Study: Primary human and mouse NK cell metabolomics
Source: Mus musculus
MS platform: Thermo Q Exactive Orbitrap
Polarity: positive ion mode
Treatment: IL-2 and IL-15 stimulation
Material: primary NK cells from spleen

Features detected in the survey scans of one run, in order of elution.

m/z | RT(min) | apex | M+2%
97.061 | 2.11 | 9.5e3 | -
290.160 | 2.11 | 9.3e3 | -
115.076 | 2.11 | 8.5e3 | -
157.086 | 2.11 | 8.2e3 | -
228.160 | 2.11 | 7.7e3 | -
141.091 | 2.15 | 1.5e4 | -
169.122 | 2.15 | 1.4e4 | -
262.165 | 2.15 | 1.2e4 | -
197.117 | 2.15 | 1.1e4 | -
228.232 | 2.15 | 1.1e4 | -
300.290 | 2.15 | 5.9e3 | -
73.066 | 2.18 | 1.3e4 | -
139.112 | 2.18 | 1.2e4 | -
243.207 | 2.18 | 1.1e4 | -
121.102 | 2.18 | 5.1e3 | -
266.223 | 2.23 | 1.0e4 | -
157.134 | 2.23 | 9.4e3 | -
185.129 | 2.23 | 5.8e3 | -
248.186 | 2.26 | 1.2e4 | -
128.107 | 2.26 | 1.2e4 | -
189.058 | 2.26 | 9.5e3 | -
171.138 | 2.26 | 8.1e3 | -
193.134 | 2.26 | 7.4e3 | -
151.087 | 2.26 | 6.8e3 | -
140.107 | 2.26 | 6.6e3 | -
139.087 | 2.26 | 5.4e3 | -
224.128 | 2.26 | 5.3e3 | -
231.159 | 2.26 | 4.0e3 | -
225.123 | 2.26 | 4.0e3 | -
173.129 | 2.30 | 1.5e4 | -
170.154 | 2.30 | 1.5e4 | -
202.144 | 2.30 | 1.5e4 | -
258.170 | 2.30 | 1.5e4 | -
206.139 | 2.30 | 1.5e4 | -
166.087 | 2.30 | 1.4e4 | -
185.081 | 2.30 | 1.4e4 | -
153.091 | 2.30 | 1.3e4 | -
184.134 | 2.30 | 1.3e4 | -
201.112 | 2.30 | 1.3e4 | -
382.343 | 2.30 | 1.2e4 | -
169.134 | 2.30 | 1.1e4 | -
260.186 | 2.30 | 9.3e3 | -
196.097 | 2.30 | 9.0e3 | -
288.144 | 2.30 | 8.6e3 | -
173.117 | 2.30 | 8.5e3 | -
226.144 | 2.30 | 8.4e3 | -
168.102 | 2.30 | 8.3e3 | -
210.113 | 2.30 | 8.0e3 | -
155.070 | 2.30 | 7.6e3 | -
243.123 | 2.30 | 7.4e3 | -
272.149 | 2.30 | 7.0e3 | -
158.118 | 2.30 | 6.9e3 | -
256.154 | 2.30 | 6.8e3 | -
226.107 | 2.30 | 6.5e3 | -
198.128 | 2.30 | 6.3e3 | -
112.076 | 2.30 | 6.3e3 | -
187.097 | 2.30 | 6.0e3 | -
129.091 | 2.30 | 5.2e3 | -
258.134 | 2.30 | 5.2e3 | -
127.076 | 2.30 | 5.0e3 | -
209.129 | 2.30 | 3.5e3 | -
170.081 | 2.30 | 3.5e3 | -
124.076 | 2.34 | 1.5e4 | -
190.144 | 2.34 | 1.4e4 | -
336.147 | 2.34 | 1.4e4 | -
155.107 | 2.34 | 1.3e4 | -
172.097 | 2.34 | 1.2e4 | -
195.113 | 2.34 | 7.5e3 | -
198.113 | 2.34 | 7.3e3 | -
202.107 | 2.34 | 7.0e3 | -
125.071 | 2.34 | 6.7e3 | -
248.149 | 2.34 | 6.4e3 | -
158.081 | 2.34 | 6.3e3 | -
171.065 | 2.34 | 6.1e3 | -
127.087 | 2.34 | 6.1e3 | -
160.097 | 2.34 | 6.1e3 | -
125.108 | 2.34 | 5.2e3 | -
192.123 | 2.34 | 5.0e3 | -
261.160 | 2.34 | 4.4e3 | -
448.211 | 2.34 | 4.1e3 | -
214.127 | 2.34 | 3.7e3 | -
611.185 | 2.34 | 3.5e3 | -
86.061 | 2.34 | 3.5e3 | -
212.105 | 2.37 | 1.6e4 | -
168.069 | 2.37 | 1.3e4 | -
215.095 | 2.37 | 1.3e4 | -
315.158 | 2.37 | 5.5e3 | -
245.113 | 2.37 | 3.3e3 | -
445.165 | 2.41 | 1.1e4 | -
235.081 | 2.41 | 7.7e3 | -
128.071 | 2.41 | 3.9e3 | -
113.091 | 2.41 | 3.4e3 | -
168.123 | 2.45 | 1.4e4 | -
212.109 | 2.45 | 7.3e3 | -
146.118 | 2.45 | 5.5e3 | -
181.097 | 2.45 | 2.7e3 | -
141.051 | 2.45 | 2.6e3 | -
129.066 | 2.45 | 2.2e3 | -
212.082 | 2.49 | 7.8e3 | -
370.234 | 2.49 | 2.4e3 | -
